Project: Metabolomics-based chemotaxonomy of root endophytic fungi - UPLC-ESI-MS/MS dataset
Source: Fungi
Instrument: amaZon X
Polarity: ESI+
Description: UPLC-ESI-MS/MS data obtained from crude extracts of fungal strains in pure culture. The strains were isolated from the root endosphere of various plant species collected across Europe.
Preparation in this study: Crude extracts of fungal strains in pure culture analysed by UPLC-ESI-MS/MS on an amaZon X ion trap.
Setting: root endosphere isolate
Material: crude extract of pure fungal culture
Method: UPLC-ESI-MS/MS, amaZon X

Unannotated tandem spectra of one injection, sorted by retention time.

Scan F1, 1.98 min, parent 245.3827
m/z 107.071: 15; 109.003: 6; 120.048: 57; 123.021: 6; 128.958: 10; 131.053: 8; 135.106: 36; 145.144: 7; 147.102: 14; 155.991: 6; 159.121: 14; 163.068: 29; 169.022: 9; 179.022: 6; 182.959: 10; 185.022: 6; 187.118: 8; 189.053: 5; 199.149: 8; 217.142: 100; 220.744: 7; 225.873: 6; 226.033: 12; 226.896: 17; 227.112: 6; 227.852: 46; 228.902: 15; 243.209: 10

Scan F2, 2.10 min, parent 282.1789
m/z 111.114: 11; 123.156: 13; 135.147: 31; 149.116: 13; 151.039: 15; 153.131: 22; 155.983: 12; 175.030: 11; 180.070: 73; 181.096: 15; 191.112: 11; 205.046: 88; 206.034: 11; 206.930: 10; 220.046: 10; 221.024: 17; 222.963: 13; 231.022: 16; 237.943: 16; 245.187: 45; 247.150: 85; 248.206: 16; 249.105: 53; 250.014: 23; 263.135: 84; 263.296: 16; 264.184: 32; 265.220: 100

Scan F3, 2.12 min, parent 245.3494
m/z 102.022: 10; 120.076: 100; 121.111: 8; 125.022: 9; 136.976: 7; 160.991: 7; 162.996: 14; 163.204: 23; 165.116: 10; 172.022: 7; 183.925: 15; 184.836: 16; 185.086: 15; 187.063: 16; 199.027: 21; 201.138: 15; 211.117: 9; 215.005: 27; 216.022: 7; 216.840: 17; 217.128: 74; 218.147: 10; 222.928: 7; 225.084: 16; 225.824: 19; 227.144: 22; 227.835: 10; 233.085: 8

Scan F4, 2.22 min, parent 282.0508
m/z 109.125: 20; 111.029: 12; 135.096: 12; 136.092: 14; 149.134: 24; 153.131: 10; 163.156: 16; 177.159: 12; 179.122: 10; 180.014: 81; 180.957: 12; 182.031: 18; 193.055: 11; 195.095: 13; 205.078: 45; 207.055: 14; 220.026: 29; 221.057: 15; 225.182: 11; 231.070: 11; 245.174: 14; 247.181: 100; 249.043: 30; 252.152: 20; 262.083: 10; 263.135: 67; 264.192: 16; 265.267: 91

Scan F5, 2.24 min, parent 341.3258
m/z 111.046: 46; 123.157: 19; 153.151: 23; 191.115: 19; 205.107: 30; 209.994: 32; 239.803: 16; 259.022: 18; 259.214: 19; 267.178: 22; 278.179: 32; 280.241: 17; 281.051: 100; 281.955: 16; 282.263: 46; 285.264: 16; 288.314: 30; 296.216: 17; 304.242: 32; 305.084: 16; 310.108: 21; 312.163: 93; 322.200: 74; 323.054: 43; 323.971: 31; 324.302: 16; 325.912: 33; 337.110: 36

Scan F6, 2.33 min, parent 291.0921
m/z 123.044: 40; 151.022: 6; 162.980: 5; 166.954: 11; 169.020: 6; 180.997: 12; 188.986: 8; 191.022: 8; 192.971: 43; 194.978: 35; 205.018: 8; 206.985: 9; 213.079: 14; 221.080: 4; 227.075: 12; 230.241: 4; 230.982: 6; 232.026: 4; 243.020: 7; 245.110: 9; 248.778: 4; 249.044: 4; 254.987: 12; 265.835: 5; 271.884: 4; 272.257: 11; 273.070: 100; 273.929: 13

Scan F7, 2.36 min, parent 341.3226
m/z 108.990: 22; 122.053: 16; 123.075: 20; 124.163: 15; 173.147: 12; 195.210: 15; 245.242: 14; 249.279: 24; 253.209: 18; 263.959: 14; 265.181: 26; 279.938: 20; 281.099: 100; 282.132: 76; 282.290: 15; 305.209: 17; 312.109: 18; 313.168: 15; 315.116: 19; 318.952: 22; 319.712: 13; 321.813: 28; 322.183: 72; 323.202: 19; 323.899: 13; 324.931: 14; 333.303: 17; 336.928: 22

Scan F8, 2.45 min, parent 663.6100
m/z 336.262: 4; 495.241: 26; 496.221: 22; 516.853: 4; 520.553: 4; 551.277: 95; 552.281: 33; 552.413: 11; 552.783: 5; 553.307: 10; 567.773: 6; 570.272: 6; 571.959: 4; 599.790: 9; 601.400: 4; 607.360: 100; 608.295: 39; 609.188: 9; 609.378: 8; 616.839: 6; 617.952: 6; 623.558: 4; 626.029: 12; 626.917: 4; 627.711: 6; 627.866: 5; 640.775: 4; 649.272: 4

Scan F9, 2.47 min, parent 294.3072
m/z 108.958: 43; 110.146: 26; 111.991: 25; 150.991: 51; 156.928: 30; 167.022: 29; 182.084: 32; 183.053: 35; 196.991: 32; 201.053: 31; 209.053: 34; 219.053: 33; 233.022: 31; 239.084: 33; 240.053: 37; 249.991: 40; 256.726: 25; 257.902: 37; 259.210: 36; 262.171: 79; 264.105: 85; 269.709: 27; 273.085: 37; 274.929: 70; 275.155: 100; 277.154: 30; 280.169: 37; 292.772: 48

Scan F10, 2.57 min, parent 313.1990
m/z 109.047: 40; 111.054: 27; 123.062: 47; 131.115: 20; 132.084: 38; 166.896: 41; 171.053: 36; 190.930: 20; 210.084: 24; 219.095: 22; 227.928: 25; 233.167: 25; 239.010: 53; 253.977: 25; 255.959: 23; 257.165: 100; 258.131: 24; 268.767: 22; 275.346: 27; 275.935: 20; 281.147: 40; 286.303: 34; 293.097: 59; 293.961: 34; 295.111: 29; 296.281: 25; 297.211: 26; 307.773: 31

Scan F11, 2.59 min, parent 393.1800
m/z 134.074: 14; 149.032: 46; 167.012: 29; 211.103: 11; 222.993: 15; 249.003: 8; 251.130: 18; 260.248: 15; 260.833: 13; 267.090: 18; 268.117: 100; 269.135: 29; 279.102: 41; 280.164: 10; 322.326: 12; 323.336: 15; 330.874: 11; 333.085: 18; 334.033: 9; 335.175: 16; 348.179: 13; 355.911: 16; 357.905: 20; 373.035: 10; 373.279: 8; 375.095: 9; 376.251: 26; 382.366: 10

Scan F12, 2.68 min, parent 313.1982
m/z 108.993: 30; 123.104: 38; 133.092: 21; 134.972: 22; 138.131: 36; 143.147: 29; 177.075: 20; 185.146: 21; 191.147: 27; 203.178: 46; 208.871: 31; 237.022: 30; 240.250: 20; 252.027: 33; 252.307: 20; 257.030: 59; 257.315: 100; 268.150: 17; 268.928: 27; 271.094: 18; 277.234: 26; 278.116: 25; 282.121: 21; 288.741: 24; 293.117: 43; 294.134: 66; 295.060: 50; 296.109: 70

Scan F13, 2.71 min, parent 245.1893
m/z 102.086: 17; 102.991: 11; 107.084: 12; 120.001: 100; 125.080: 17; 144.897: 21; 147.098: 17; 151.074: 16; 158.848: 15; 163.082: 53; 172.126: 19; 173.057: 58; 183.013: 22; 183.968: 30; 186.217: 19; 189.223: 12; 190.928: 11; 199.065: 49; 203.049: 47; 210.084: 13; 210.990: 12; 214.958: 33; 216.118: 20; 216.990: 53; 217.260: 26; 218.146: 15; 224.993: 42; 227.095: 51

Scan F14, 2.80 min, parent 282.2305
m/z 109.114: 21; 111.074: 19; 121.141: 16; 123.082: 9; 135.133: 10; 149.131: 13; 163.136: 10; 175.032: 11; 177.230: 15; 179.984: 79; 180.991: 16; 181.933: 13; 184.077: 13; 185.079: 19; 191.164: 13; 205.047: 43; 205.971: 9; 212.068: 11; 219.930: 18; 221.060: 16; 231.043: 16; 247.206: 100; 248.115: 22; 249.060: 31; 263.157: 81; 263.876: 13; 264.223: 10; 265.207: 99

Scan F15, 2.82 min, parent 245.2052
m/z 119.137: 9; 120.041: 78; 121.065: 5; 135.028: 11; 145.112: 18; 147.043: 14; 153.990: 7; 163.049: 24; 172.029: 10; 172.182: 5; 175.110: 10; 182.989: 8; 185.109: 14; 187.085: 8; 188.087: 8; 199.866: 6; 201.021: 6; 202.774: 15; 203.150: 6; 213.866: 9; 214.950: 24; 215.162: 16; 217.094: 100; 225.996: 8; 226.274: 15; 226.821: 27; 227.130: 11; 228.961: 16

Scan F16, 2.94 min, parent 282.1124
m/z 107.090: 6; 137.078: 7; 142.037: 6; 149.128: 14; 152.977: 15; 163.094: 10; 165.095: 6; 167.087: 6; 169.097: 7; 176.917: 9; 177.183: 7; 180.001: 63; 180.988: 7; 182.070: 9; 193.093: 6; 205.042: 48; 205.967: 13; 207.127: 7; 220.005: 16; 221.933: 6; 231.030: 7; 245.221: 17; 247.202: 100; 249.059: 22; 261.904: 7; 263.199: 43; 264.169: 13; 265.232: 57

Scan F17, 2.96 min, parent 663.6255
m/z 332.069: 8; 495.248: 16; 496.164: 21; 537.585: 4; 551.251: 99; 552.270: 33; 552.594: 8; 553.282: 4; 599.762: 5; 600.762: 9; 601.917: 6; 604.821: 5; 607.307: 100; 608.342: 41; 609.754: 5; 617.558: 7; 618.883: 4; 625.839: 8; 626.155: 4; 626.626: 5; 626.857: 4; 627.725: 9; 628.015: 4; 628.172: 4; 628.667: 5; 645.844: 5; 646.366: 5; 660.897: 4

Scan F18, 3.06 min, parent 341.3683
m/z 123.101: 21; 130.866: 19; 178.147: 20; 182.897: 18; 189.084: 19; 227.020: 24; 251.810: 19; 268.275: 19; 270.709: 16; 279.066: 23; 279.914: 14; 281.091: 96; 281.874: 14; 282.308: 100; 284.154: 33; 286.239: 45; 300.147: 27; 302.073: 63; 304.809: 14; 306.869: 30; 307.090: 34; 312.104: 35; 319.871: 17; 322.001: 64; 322.310: 22; 322.999: 45; 323.149: 29; 325.019: 26

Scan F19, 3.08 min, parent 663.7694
m/z 331.962: 4; 382.022: 3; 412.928: 3; 449.252: 3; 495.188: 17; 496.324: 20; 497.216: 3; 549.271: 8; 551.321: 78; 552.298: 19; 553.250: 9; 563.830: 3; 572.710: 3; 581.366: 3; 588.482: 3; 590.845: 5; 592.361: 4; 597.431: 3; 598.834: 3; 599.953: 5; 602.144: 4; 607.308: 100; 607.567: 6; 608.264: 22; 609.349: 3; 616.727: 3; 626.096: 6; 629.099: 3

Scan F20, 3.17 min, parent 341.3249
m/z 121.130: 11; 123.131: 24; 146.866: 14; 153.053: 11; 246.272: 11; 265.225: 30; 267.106: 13; 278.839: 22; 279.900: 13; 280.213: 12; 280.727: 19; 281.100: 73; 282.280: 100; 285.288: 44; 285.712: 16; 290.897: 11; 305.084: 13; 305.897: 11; 311.988: 15; 312.274: 17; 321.169: 12; 321.855: 26; 322.154: 48; 322.336: 24; 323.305: 28; 323.711: 23; 333.025: 14; 338.296: 17

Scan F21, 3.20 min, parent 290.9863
m/z 123.045: 12; 166.963: 20; 168.944: 9; 187.073: 5; 189.016: 10; 192.989: 26; 194.970: 34; 205.076: 10; 213.012: 9; 221.019: 9; 227.071: 8; 229.103: 6; 230.803: 6; 231.995: 4; 244.986: 5; 246.863: 9; 253.976: 6; 255.070: 10; 262.053: 5; 264.061: 6; 269.745: 7; 270.977: 13; 271.999: 6; 272.155: 5; 273.049: 100; 274.079: 6; 277.865: 6; 280.772: 5

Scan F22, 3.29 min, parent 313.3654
m/z 109.088: 68; 121.889: 24; 123.140: 55; 145.053: 68; 153.156: 32; 163.061: 33; 172.212: 67; 177.058: 33; 192.908: 32; 199.053: 32; 239.929: 53; 253.997: 32; 254.153: 33; 257.250: 100; 258.005: 32; 259.272: 36; 276.943: 31; 282.929: 37; 292.071: 26; 293.874: 78; 295.089: 59; 295.330: 49; 295.840: 32; 296.101: 42; 296.306: 48; 296.898: 29; 297.911: 34; 299.928: 26

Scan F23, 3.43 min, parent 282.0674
m/z 107.063: 16; 109.018: 18; 125.003: 13; 135.021: 30; 149.131: 26; 153.094: 18; 163.165: 25; 165.039: 25; 171.085: 15; 177.099: 52; 180.030: 88; 181.036: 22; 191.109: 16; 193.180: 19; 205.082: 100; 211.106: 17; 220.070: 27; 222.004: 18; 231.032: 21; 236.016: 17; 245.159: 28; 245.987: 13; 247.087: 64; 247.291: 62; 249.087: 34; 263.233: 95; 264.108: 22; 265.179: 86

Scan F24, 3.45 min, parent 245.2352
m/z 105.053: 12; 107.005: 8; 120.045: 49; 135.072: 8; 137.053: 6; 147.052: 14; 153.025: 9; 163.084: 5; 165.146: 13; 167.022: 18; 169.027: 8; 170.995: 12; 173.105: 9; 183.130: 36; 190.053: 11; 197.045: 11; 199.076: 13; 213.147: 11; 215.045: 23; 216.084: 12; 217.041: 100; 225.994: 29; 227.142: 10; 227.980: 20; 228.959: 6; 229.974: 9; 243.272: 8

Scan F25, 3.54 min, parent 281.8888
m/z 109.112: 16; 121.102: 14; 135.098: 22; 149.156: 32; 151.079: 9; 153.166: 16; 163.153: 18; 164.988: 9; 177.132: 18; 179.126: 15; 180.051: 75; 181.135: 10; 182.014: 14; 184.109: 13; 193.205: 9; 205.066: 53; 209.017: 10; 219.957: 18; 220.138: 9; 220.939: 9; 230.997: 17; 237.874: 9; 245.163: 16; 247.246: 100; 248.271: 15; 249.071: 32; 263.132: 75; 265.201: 73

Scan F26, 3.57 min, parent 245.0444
m/z 120.049: 100; 136.959: 9; 141.026: 22; 144.991: 13; 149.063: 22; 163.031: 31; 181.021: 7; 183.069: 70; 183.913: 8; 185.052: 48; 193.022: 18; 196.971: 24; 197.185: 18; 199.077: 41; 200.803: 9; 201.803: 15; 202.959: 24; 215.102: 23; 217.096: 85; 224.928: 8; 225.897: 9; 227.096: 83; 228.916: 14

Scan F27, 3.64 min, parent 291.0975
m/z 123.136: 15; 151.066: 11; 156.991: 4; 166.949: 12; 169.135: 6; 172.865: 6; 192.969: 24; 194.934: 16; 204.958: 5; 213.025: 13; 220.912: 14; 227.029: 5; 228.988: 9; 231.126: 9; 245.018: 9; 246.948: 8; 249.223: 5; 254.046: 9; 260.959: 4; 263.022: 4; 266.025: 4; 268.176: 4; 268.750: 4; 271.148: 17; 272.140: 12; 273.052: 100; 273.921: 9; 274.116: 11

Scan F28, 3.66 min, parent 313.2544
m/z 103.103: 44; 109.121: 47; 139.053: 14; 172.081: 14; 179.147: 21; 180.959: 21; 207.086: 27; 221.023: 28; 235.147: 18; 237.147: 16; 239.109: 21; 251.834: 16; 253.962: 40; 257.125: 41; 268.149: 17; 268.899: 21; 269.960: 26; 271.712: 28; 276.866: 22; 277.125: 28; 292.925: 30; 293.216: 56; 293.898: 27; 294.131: 100; 295.168: 58; 295.918: 51; 296.259: 24; 310.741: 15

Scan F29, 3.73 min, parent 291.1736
m/z 121.046: 6; 123.033: 28; 139.057: 5; 156.928: 6; 162.973: 5; 166.994: 12; 192.981: 30; 194.994: 31; 205.002: 5; 212.927: 6; 213.122: 4; 227.049: 9; 229.870: 5; 231.002: 13; 240.163: 5; 243.207: 10; 245.063: 11; 247.126: 9; 249.038: 12; 249.869: 7; 255.078: 12; 262.959: 5; 264.016: 5; 266.806: 4; 271.030: 20; 272.089: 6; 273.033: 100; 274.177: 8

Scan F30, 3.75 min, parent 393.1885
m/z 134.107: 29; 148.981: 89; 166.945: 44; 195.167: 15; 211.127: 20; 216.043: 56; 223.165: 14; 246.122: 12; 250.079: 13; 251.193: 17; 267.114: 27; 268.124: 100; 269.225: 31; 278.966: 34; 300.099: 90; 301.031: 18; 326.306: 13; 332.104: 17; 333.047: 15; 347.900: 21; 355.032: 20; 359.084: 13; 361.053: 64; 369.179: 12; 375.109: 87; 376.165: 33; 378.335: 12; 380.827: 14

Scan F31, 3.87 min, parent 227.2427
m/z 113.963: 1; 123.084: 3; 131.147: 1; 133.115: 2; 149.085: 2; 151.146: 1; 152.994: 1; 167.031: 100; 168.036: 4; 177.145: 2; 178.959: 5; 181.084: 1; 183.047: 16; 184.877: 3; 197.991: 2; 201.797: 5; 204.971: 5; 206.932: 2; 207.172: 5; 208.131: 3; 208.992: 12; 209.928: 2; 218.802: 1

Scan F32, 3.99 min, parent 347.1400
m/z 179.023: 6; 189.090: 2; 191.003: 8; 232.962: 93; 233.904: 6; 241.115: 2; 260.952: 14; 267.067: 7; 268.022: 3; 269.928: 3; 271.303: 2; 275.054: 7; 277.170: 2; 285.008: 14; 285.224: 3; 286.080: 1; 303.005: 14; 304.086: 3; 304.872: 3; 307.271: 2; 310.980: 39; 311.235: 3; 312.007: 1; 318.176: 9; 327.159: 6; 328.238: 3; 329.051: 100; 330.065: 8

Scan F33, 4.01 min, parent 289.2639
m/z 121.083: 2; 162.927: 2; 177.052: 3; 193.108: 4; 195.022: 2; 201.027: 4; 205.024: 31; 215.061: 15; 219.135: 2; 225.056: 5; 227.106: 5; 229.033: 16; 229.965: 3; 230.838: 2; 231.970: 2; 232.997: 24; 234.988: 2; 243.026: 41; 244.018: 12; 245.010: 4; 246.150: 3; 247.017: 41; 248.071: 4; 253.029: 14; 260.972: 5; 261.127: 2; 271.030: 100; 272.099: 12

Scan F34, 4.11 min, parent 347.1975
m/z 160.976: 1; 178.983: 1; 188.954: 2; 190.953: 5; 232.960: 100; 234.013: 12; 260.942: 3; 267.057: 2; 268.084: 1; 268.992: 7; 270.022: 1; 272.938: 2; 274.062: 2; 285.036: 9; 286.073: 1; 289.121: 2; 302.206: 1; 303.066: 7; 305.000: 6; 306.013: 2; 311.018: 18; 312.003: 3; 327.021: 1; 329.034: 44; 330.022: 6

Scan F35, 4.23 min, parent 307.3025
m/z 111.072: 7; 139.090: 3; 167.928: 1; 192.943: 1; 204.996: 1; 229.008: 3; 232.954: 2; 234.962: 1; 243.053: 1; 247.010: 10; 271.040: 12; 271.964: 2; 272.125: 1; 289.057: 100; 290.091: 17

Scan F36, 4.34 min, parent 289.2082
m/z 121.001: 4; 189.049: 6; 193.035: 5; 201.077: 5; 203.038: 3; 204.996: 33; 206.016: 3; 213.030: 2; 215.049: 12; 216.939: 3; 219.142: 3; 225.044: 11; 226.832: 3; 229.030: 19; 231.013: 16; 233.013: 23; 243.060: 59; 244.021: 6; 247.014: 44; 248.015: 4; 253.104: 10; 259.046: 20; 260.043: 6; 261.052: 9; 269.014: 5; 269.982: 3; 271.035: 100; 272.035: 11

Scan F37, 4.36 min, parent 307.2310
m/z 111.045: 8; 121.059: 2; 139.084: 4; 156.990: 2; 161.115: 3; 166.957: 1; 192.945: 3; 194.998: 2; 205.030: 3; 212.970: 1; 229.040: 2; 230.960: 2; 243.064: 6; 244.009: 1; 247.021: 14; 248.035: 2; 253.067: 1; 259.016: 5; 260.108: 2; 262.924: 1; 269.106: 2; 271.000: 12; 272.065: 2; 279.114: 1; 287.034: 48; 288.107: 12; 289.043: 100; 290.025: 10

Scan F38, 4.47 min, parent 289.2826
m/z 121.063: 6; 134.973: 3; 164.976: 4; 187.077: 3; 202.951: 6; 204.973: 25; 213.984: 4; 214.935: 9; 215.163: 3; 217.118: 3; 219.046: 7; 225.005: 6; 228.993: 6; 229.141: 3; 229.962: 4; 230.955: 6; 233.015: 12; 243.009: 44; 243.964: 5; 247.000: 34; 248.073: 4; 252.997: 7; 261.145: 3; 269.030: 3; 270.028: 9; 271.044: 100; 272.009: 5; 285.025: 5

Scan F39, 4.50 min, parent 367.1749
m/z 123.029: 15; 141.056: 54; 150.023: 10; 159.067: 10; 162.973: 14; 206.918: 9; 209.003: 93; 227.112: 19; 232.958: 19; 234.940: 22; 251.011: 45; 252.920: 11; 268.959: 11; 303.002: 10; 306.996: 14; 313.046: 9; 322.050: 8; 331.064: 100; 332.032: 10; 337.963: 8; 339.142: 31; 347.252: 9; 348.113: 21; 348.405: 7; 349.033: 88; 351.193: 6; 351.763: 6; 356.094: 10

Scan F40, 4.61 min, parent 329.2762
m/z 125.111: 3; 139.178: 7; 152.959: 12; 161.020: 2; 179.116: 7; 191.959: 5; 233.959: 6; 242.928: 9; 252.147: 11; 255.272: 15; 261.178: 16; 264.928: 4; 267.082: 12; 273.928: 7; 285.048: 100; 286.100: 17; 310.146: 4; 311.074: 23

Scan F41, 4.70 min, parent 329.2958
m/z 162.178: 15; 188.991: 16; 202.022: 25; 206.897: 17; 222.897: 18; 248.178: 22; 261.178: 17; 264.054: 54; 265.163: 31; 266.209: 22; 267.052: 20; 268.115: 19; 269.022: 27; 273.933: 24; 285.070: 64; 285.975: 94; 287.054: 16; 288.772: 18; 293.186: 100; 296.084: 18; 300.079: 29; 300.749: 34; 302.367: 23; 308.663: 13; 311.087: 53; 318.084: 15; 321.084: 37; 327.231: 21

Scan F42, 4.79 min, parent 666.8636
m/z 327.072: 7; 341.958: 6; 343.104: 6; 345.040: 7; 359.124: 5; 361.006: 5; 534.057: 9; 534.962: 5; 546.998: 5; 547.972: 19; 549.067: 7; 552.084: 4; 574.142: 4; 586.083: 7; 602.011: 5; 603.963: 7; 604.294: 23; 605.264: 11; 612.997: 5; 620.011: 6; 628.928: 6; 630.043: 100; 631.041: 39; 632.061: 13; 647.114: 7; 648.006: 51; 649.030: 24; 650.025: 5

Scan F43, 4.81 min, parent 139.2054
m/z 110.115: 100; 118.958: 15

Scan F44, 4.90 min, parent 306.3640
m/z 111.092: 6; 139.046: 3; 161.166: 1; 205.010: 2; 219.020: 4; 225.046: 1; 233.053: 1; 243.074: 4; 247.043: 10; 252.965: 2; 259.065: 16; 260.067: 2; 270.999: 9; 277.044: 2; 287.035: 100; 288.035: 19; 289.051: 71

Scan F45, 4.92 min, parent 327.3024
m/z 129.136: 1; 130.927: 3; 135.084: 10; 158.053: 5; 200.178: 4; 204.053: 11; 247.085: 8; 257.053: 7; 261.083: 3; 264.021: 2; 265.053: 5; 272.115: 5; 273.090: 8; 280.990: 4; 282.055: 3; 283.050: 100; 284.014: 13; 284.841: 5; 286.834: 4; 291.929: 12; 304.708: 2; 309.088: 11; 310.267: 1; 311.051: 3; 317.865: 4; 318.136: 47; 319.053: 10

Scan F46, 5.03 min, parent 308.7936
m/z 111.068: 2; 123.079: 55; 124.057: 3; 141.063: 64; 142.128: 2; 151.053: 27; 151.988: 2; 159.099: 44; 160.077: 2; 169.013: 100; 169.942: 7; 181.122: 1; 193.026: 4; 194.975: 3; 211.059: 3; 220.997: 6; 235.069: 1; 244.990: 2; 247.013: 4; 249.076: 9; 263.085: 8; 267.033: 3; 271.086: 2; 273.054: 14; 289.044: 17; 290.025: 2; 291.045: 67; 292.043: 3

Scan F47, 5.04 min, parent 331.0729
m/z 188.989: 1; 190.901: 7; 191.037: 2; 221.146: 1; 232.272: 2; 232.982: 100; 234.003: 13; 287.141: 1; 289.072: 15; 290.239: 3; 308.084: 2; 310.991: 1; 312.998: 19; 314.015: 5

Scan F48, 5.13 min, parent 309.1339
m/z 123.078: 58; 124.088: 8; 141.056: 65; 142.117: 6; 151.008: 70; 152.019: 4; 159.081: 81; 160.095: 7; 169.021: 100; 169.986: 9; 193.011: 4; 194.915: 7; 209.076: 1; 213.044: 1; 220.990: 9; 221.866: 1; 229.045: 1; 231.041: 2; 234.978: 2; 245.052: 2; 246.999: 3; 249.041: 7; 263.034: 6; 273.068: 11; 274.055: 3; 291.016: 73; 292.053: 10

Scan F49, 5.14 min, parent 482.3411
m/z 328.045: 100; 329.036: 11; 330.032: 2

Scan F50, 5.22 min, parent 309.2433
m/z 100.116: 2; 123.045: 60; 124.073: 6; 141.068: 67; 142.098: 1; 151.028: 40; 159.076: 69; 159.872: 1; 160.078: 3; 169.016: 100; 170.027: 9; 193.012: 3; 195.027: 4; 211.047: 3; 221.041: 6; 245.065: 3; 246.923: 2; 249.093: 8; 255.117: 1; 263.071: 8; 267.162: 1; 273.049: 12; 274.095: 2; 277.020: 4; 289.089: 1; 290.024: 1; 291.058: 66; 292.034: 9

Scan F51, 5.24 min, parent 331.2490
m/z 190.913: 12; 232.950: 100; 233.996: 8; 252.962: 2; 269.048: 3; 285.121: 1; 287.058: 2; 289.024: 11; 290.063: 2; 291.007: 1; 298.053: 1; 313.058: 34; 313.980: 5
